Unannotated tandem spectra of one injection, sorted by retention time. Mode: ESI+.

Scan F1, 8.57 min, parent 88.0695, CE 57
60.075 59
70.065 6
88.070 100

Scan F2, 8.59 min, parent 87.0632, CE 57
59.068 55
69.090 2
73.994 3
87.063 100

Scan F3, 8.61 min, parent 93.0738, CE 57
59.041 35
63.869 38
65.986 38
93.074 100

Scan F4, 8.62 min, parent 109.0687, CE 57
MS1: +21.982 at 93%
63.063 100
91.058 11
109.069 4

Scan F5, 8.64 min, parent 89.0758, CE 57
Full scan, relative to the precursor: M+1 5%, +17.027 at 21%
53.694 2
61.081 52
72.044 8
72.408 2
76.336 2
89.076 100

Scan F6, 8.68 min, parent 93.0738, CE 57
86.668 56
93.074 100

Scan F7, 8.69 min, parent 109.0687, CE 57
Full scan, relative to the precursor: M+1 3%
63.063 100
91.058 14
109.069 4

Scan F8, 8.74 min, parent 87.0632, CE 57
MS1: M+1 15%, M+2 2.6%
59.068 61
70.029 13
71.088 2
87.063 100

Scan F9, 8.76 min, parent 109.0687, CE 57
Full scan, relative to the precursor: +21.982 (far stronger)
54.300 14
55.555 14
63.063 100
67.382 16
74.697 16
84.313 17
90.321 18
91.429 16

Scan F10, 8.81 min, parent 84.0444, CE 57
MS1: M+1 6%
56.050 49
84.044 100

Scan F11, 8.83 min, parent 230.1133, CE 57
70.065 100
133.060 3
213.087 5
230.113 20

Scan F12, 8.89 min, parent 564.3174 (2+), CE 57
86.060 2
86.096 5
90.341 1
101.071 1
112.087 3
114.055 2
115.087 4
116.071 2
118.749 1
131.082 3
144.591 1
158.093 1
159.077 2
169.109 1
175.118 2
185.092 3
254.113 4
325.153 2
340.406 1
490.643 1
564.317 100
580.782 1

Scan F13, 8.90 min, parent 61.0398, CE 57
57.747 3
58.760 3
59.436 3
61.040 100

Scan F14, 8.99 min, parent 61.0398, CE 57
55.233 2
61.040 100

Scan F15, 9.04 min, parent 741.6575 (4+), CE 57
402.179 6
531.298 7
682.874 6
687.125 9
687.377 8
707.882 5
712.146 13
712.396 8
737.156 5
737.409 8
737.656 5
741.662 100
910.159 11
910.499 9
915.838 20
916.168 31
916.495 24
948.856 30
949.190 58
949.520 41
952.017 14
952.515 10

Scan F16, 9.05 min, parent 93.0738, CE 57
53.750 61
69.429 49
74.959 50
81.732 52
93.074 100

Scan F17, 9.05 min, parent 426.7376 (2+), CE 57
70.065 100
86.096 4
115.087 4
127.087 18
155.082 7
212.104 3
237.136 3
257.361 2
375.227 3
380.214 3
389.222 5
398.226 10
409.221 4
417.736 2
426.738 35
698.391 10

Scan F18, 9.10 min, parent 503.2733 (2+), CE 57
72.081 15
74.060 6
84.044 3
84.081 78
86.060 3
104.053 42
127.086 3
129.102 20
130.068 2
130.087 8
147.113 7
198.087 3
245.095 5
269.160 2
316.134 2
381.229 2
446.751 7
494.267 4
494.768 2
503.273 100
690.419 3
761.443 3

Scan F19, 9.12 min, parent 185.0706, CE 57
56.050 2
57.053 3
60.081 9
61.084 14
71.073 6
72.076 20
86.097 3
87.100 100
98.984 50
105.110 4
125.000 54
126.003 34

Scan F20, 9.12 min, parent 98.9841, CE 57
98.984 100

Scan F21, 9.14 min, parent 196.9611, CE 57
98.984 100

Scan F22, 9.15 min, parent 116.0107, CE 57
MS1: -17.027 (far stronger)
70.065 90
74.024 100
88.076 7
98.984 9

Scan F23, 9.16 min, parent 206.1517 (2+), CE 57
56.050 2
58.065 28
59.073 2
59.990 1
60.081 6
69.033 1
70.065 20
84.081 30
86.096 3
98.096 1
116.053 1
126.091 1
128.107 3
138.091 3
146.982 8
183.149 2
184.157 5
195.149 1
206.152 100
221.810 2
241.154 9
284.197 1

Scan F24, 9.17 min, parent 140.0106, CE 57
63.225 95
64.881 88
67.135 100
68.279 86
69.926 97
71.322 94
78.054 87
103.466 84
107.409 87

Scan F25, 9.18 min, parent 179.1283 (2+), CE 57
58.065 23
58.995 6
59.073 10
60.081 10
67.054 31
70.065 56
76.022 14
84.081 100
85.065 21
92.078 18
96.081 21
97.088 9
124.076 11
142.087 6
147.613 27
152.071 26
169.098 9
179.129 45
183.150 10
228.171 49
229.155 36
340.224 14

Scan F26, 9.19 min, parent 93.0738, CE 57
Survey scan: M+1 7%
55.655 100
58.305 94

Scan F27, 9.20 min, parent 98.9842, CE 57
98.984 100

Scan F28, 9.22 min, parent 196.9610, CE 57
55.055 4
67.054 5
68.058 2
81.070 3
82.073 3
84.045 4
95.086 3
96.089 3
98.984 100

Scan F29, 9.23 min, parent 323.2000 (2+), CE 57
62.789 12
67.526 13
81.034 23
81.723 15
84.081 100
86.060 38
98.984 38
105.101 15
109.028 44
114.055 26
127.039 73
129.102 44
152.622 14
195.053 20
207.005 35
213.234 15
261.309 12
269.570 15
323.200 57
461.309 27
489.045 13
532.341 42

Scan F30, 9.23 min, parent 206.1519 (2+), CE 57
58.065 20
60.081 4
61.600 1
70.065 15
71.073 1
75.792 1
84.081 22
84.584 1
86.096 3
119.766 1
128.107 2
131.992 1
138.092 1
146.982 7
183.150 2
184.156 3
185.129 2
206.152 100
221.810 2
223.653 1
241.155 7
380.750 1

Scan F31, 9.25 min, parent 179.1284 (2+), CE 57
58.065 21
58.995 15
59.049 9
59.073 8
67.054 24
68.050 10
70.065 68
76.022 23
84.081 100
85.065 18
92.078 22
96.081 17
97.088 11
124.075 12
147.612 32
152.071 31
169.097 10
179.128 39
183.149 10
228.171 51
229.155 32
340.222 10

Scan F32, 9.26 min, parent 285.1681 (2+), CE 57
70.065 100
72.081 7
84.044 3
84.081 17
129.102 5
130.086 5
147.113 6
169.133 6
199.108 9
227.102 7
285.168 22
343.234 8

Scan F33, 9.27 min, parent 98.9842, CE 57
98.984 100

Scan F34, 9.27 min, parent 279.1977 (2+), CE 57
60.056 16
70.065 81
71.049 4
86.096 16
112.087 7
115.087 2
116.071 5
149.024 4
156.113 2
158.092 3
175.119 6
183.150 3
225.171 3
242.197 2
249.673 3
270.684 8
279.198 100
383.274 2
401.284 2

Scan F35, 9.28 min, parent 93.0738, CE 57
52.267 97
59.741 83
82.265 94
82.271 100

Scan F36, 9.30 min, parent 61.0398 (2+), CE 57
53.173 2
53.260 2
61.040 100
68.086 2
92.873 3
94.084 3
97.471 3

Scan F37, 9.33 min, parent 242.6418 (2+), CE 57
58.065 52
67.054 13
70.065 14
74.024 9
84.081 65
88.039 40
98.078 6
116.034 6
128.107 5
134.044 13
153.613 12
185.128 21
195.149 7
197.645 6
233.637 6
234.129 12
240.171 25
242.642 100
306.216 17
334.214 5
351.239 9
369.250 12

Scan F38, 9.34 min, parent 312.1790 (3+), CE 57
68.050 2
70.065 56
71.049 5
71.060 10
88.039 2
88.087 3
95.060 4
103.054 3
112.087 4
115.086 6
116.070 2
120.081 13
140.118 2
203.150 4
218.457 2
253.664 5
292.498 3
306.174 2
312.179 100
350.220 1
445.235 4
445.736 2

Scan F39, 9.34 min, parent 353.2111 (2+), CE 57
70.065 28
71.049 2
71.060 9
72.081 2
75.055 2
88.087 2
95.060 1
103.054 3
109.065 1
112.087 3
115.086 4
116.071 2
120.081 17
127.086 1
155.081 1
158.092 1
158.128 1
169.107 1
203.151 3
309.671 2
353.211 100
660.357 3

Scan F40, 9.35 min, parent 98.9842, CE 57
98.984 100

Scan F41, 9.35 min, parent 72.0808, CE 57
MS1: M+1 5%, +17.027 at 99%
55.054 1
72.081 100

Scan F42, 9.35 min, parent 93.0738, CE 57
53.346 66
59.012 65
77.366 67
93.074 100

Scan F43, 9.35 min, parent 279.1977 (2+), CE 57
60.056 16
70.065 79
86.097 15
112.087 4
114.697 3
116.071 4
116.776 3
144.638 3
149.023 10
156.863 3
158.092 3
175.119 7
196.779 3
270.684 5
279.198 100

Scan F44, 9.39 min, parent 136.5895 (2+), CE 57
60.056 10
70.065 100
71.069 2
116.071 8
130.098 4
158.092 3
175.119 10

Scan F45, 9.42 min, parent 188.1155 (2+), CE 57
56.050 30
58.065 38
59.073 16
60.081 23
72.081 10
82.065 15
84.044 100
84.081 14
85.029 10
100.076 23
100.592 46
102.055 37
117.102 42
130.050 21
133.597 38
156.108 15
165.113 38
169.097 21
183.149 52
188.116 25
228.170 18
246.180 18

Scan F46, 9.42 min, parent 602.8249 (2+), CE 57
84.044 22
84.081 49
91.054 21
107.049 3
111.092 2
115.087 9
119.049 6
126.103 6
129.102 23
130.050 7
136.076 30
147.076 5
166.097 3
246.147 2
278.149 2
280.338 2
520.791 2
529.791 17
530.291 3
602.825 100
831.407 4
959.497 3

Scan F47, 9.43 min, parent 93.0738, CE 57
55.308 73
57.129 59
66.034 64
73.869 77
77.237 75
79.414 76
93.074 100

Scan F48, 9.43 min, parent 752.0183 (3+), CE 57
155.082 20
212.103 15
229.082 15
231.061 20
344.109 33
415.146 19
472.168 48
543.204 45
614.225 16
746.351 17
763.886 48
764.386 41
792.398 37
792.897 34
820.908 100
821.408 83
821.905 26
856.425 63
856.925 50
857.427 16
920.456 26
920.956 26

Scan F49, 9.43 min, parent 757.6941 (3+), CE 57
229.083 11
231.062 12
344.109 21
415.146 20
472.167 36
543.204 41
614.232 19
658.336 13
746.018 11
746.348 11
763.885 52
764.387 29
792.397 41
792.898 23
820.908 100
821.408 67
856.426 64
856.927 44
891.944 13
892.441 11
920.453 28
920.955 21

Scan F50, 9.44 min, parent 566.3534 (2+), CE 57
84.165 1
88.087 6
98.060 12
112.087 11
115.086 3
116.071 2
126.055 6
127.087 3
141.583 1
155.081 2
167.119 2
169.108 10
171.113 2
173.129 2
195.113 3
197.104 5
197.139 2
203.151 5
226.152 2
313.236 5
341.230 11
566.353 100

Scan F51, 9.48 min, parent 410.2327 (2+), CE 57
70.065 36
71.049 4
71.060 9
84.044 3
85.076 2
93.581 3
95.061 3
98.060 2
103.054 6
112.087 3
115.086 4
120.081 25
121.557 2
125.119 3
130.205 3
138.869 2
151.751 2
201.345 3
220.080 3
294.140 3
410.233 100
557.347 2

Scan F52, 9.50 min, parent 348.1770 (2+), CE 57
56.050 6
60.045 100
70.029 8
70.065 38
84.044 33
105.066 53
115.050 6
115.087 7
136.062 50
136.075 10
181.061 10
199.071 7
216.097 35
295.655 8
304.663 6
316.144 9
317.193 6
339.664 16
348.176 6
480.256 85
481.257 8
591.289 15

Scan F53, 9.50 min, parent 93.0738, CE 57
61.797 92
71.024 100
73.150 83
93.074 87

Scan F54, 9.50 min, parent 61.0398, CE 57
61.040 100

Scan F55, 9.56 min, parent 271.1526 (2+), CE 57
56.050 2
70.065 100
71.069 2
84.044 3
84.081 20
129.102 7
130.086 6
134.060 2
141.102 4
147.113 6
152.071 4
199.108 11
218.150 3
227.104 8
271.153 23
315.203 12
426.234 3
444.243 2

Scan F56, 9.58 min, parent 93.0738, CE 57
86.234 72
93.074 100

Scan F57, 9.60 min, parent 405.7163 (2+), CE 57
70.065 61
83.060 19
84.081 31
93.045 10
103.054 4
110.071 100
120.081 20
129.102 7
130.086 6
138.066 5
141.102 4
147.113 7
167.081 4
169.097 4
212.104 5
235.119 7
288.145 6
337.188 11
396.711 18
405.716 60
505.276 7
673.362 17

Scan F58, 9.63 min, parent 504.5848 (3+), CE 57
114.055 45
119.049 11
129.102 100
130.086 12
136.076 55
147.112 10
171.077 16
219.079 9
460.898 40
461.235 20
466.903 9
495.753 9
504.585 62
577.816 20
578.316 9
635.329 57
635.828 28
690.847 20
691.343 18
699.850 86
700.351 49
879.423 10

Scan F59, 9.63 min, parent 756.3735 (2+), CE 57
104.053 2
114.055 3
119.049 1
129.102 17
130.086 2
136.076 4
147.113 2
171.076 2
181.061 1
189.083 1
199.071 1
219.080 1
227.066 3
230.150 1
243.098 1
245.076 2
310.176 1
358.123 1
577.816 2
747.367 3
747.867 2
756.373 100

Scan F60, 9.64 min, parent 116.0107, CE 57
70.065 100
98.984 5

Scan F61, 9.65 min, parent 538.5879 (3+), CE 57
122.071 8
127.087 6
153.102 5
155.081 11
157.097 8
162.102 8
166.061 7
167.093 9
195.088 10
235.118 13
361.692 28
362.193 6
509.574 9
509.914 7
510.213 10
538.588 100
552.775 23
553.276 12
625.326 13
715.339 5
722.375 10
892.380 16

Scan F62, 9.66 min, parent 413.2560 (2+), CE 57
70.065 88
71.049 2
71.060 11
84.044 4
86.096 7
88.087 3
95.060 2
112.087 2
115.087 8
126.103 5
154.097 2
155.081 2
183.124 4
211.119 3
217.002 2
349.228 4
367.246 2
397.735 7
398.288 2
404.742 2
413.256 100

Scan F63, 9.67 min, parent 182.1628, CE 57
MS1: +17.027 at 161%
55.945 16
60.056 35
77.109 100
123.114 37
182.164 69

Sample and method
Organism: Homo sapiens; Rickettsia parkeri
Acquired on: Thermo Q Exactive HF hybrid Orbitrap
Time: 4 days
Material: A549 cells
Treatment: Rickettsia parkeri infection
Strain: A549
Sample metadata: genotype: Rickettsia parkeri & human
Study: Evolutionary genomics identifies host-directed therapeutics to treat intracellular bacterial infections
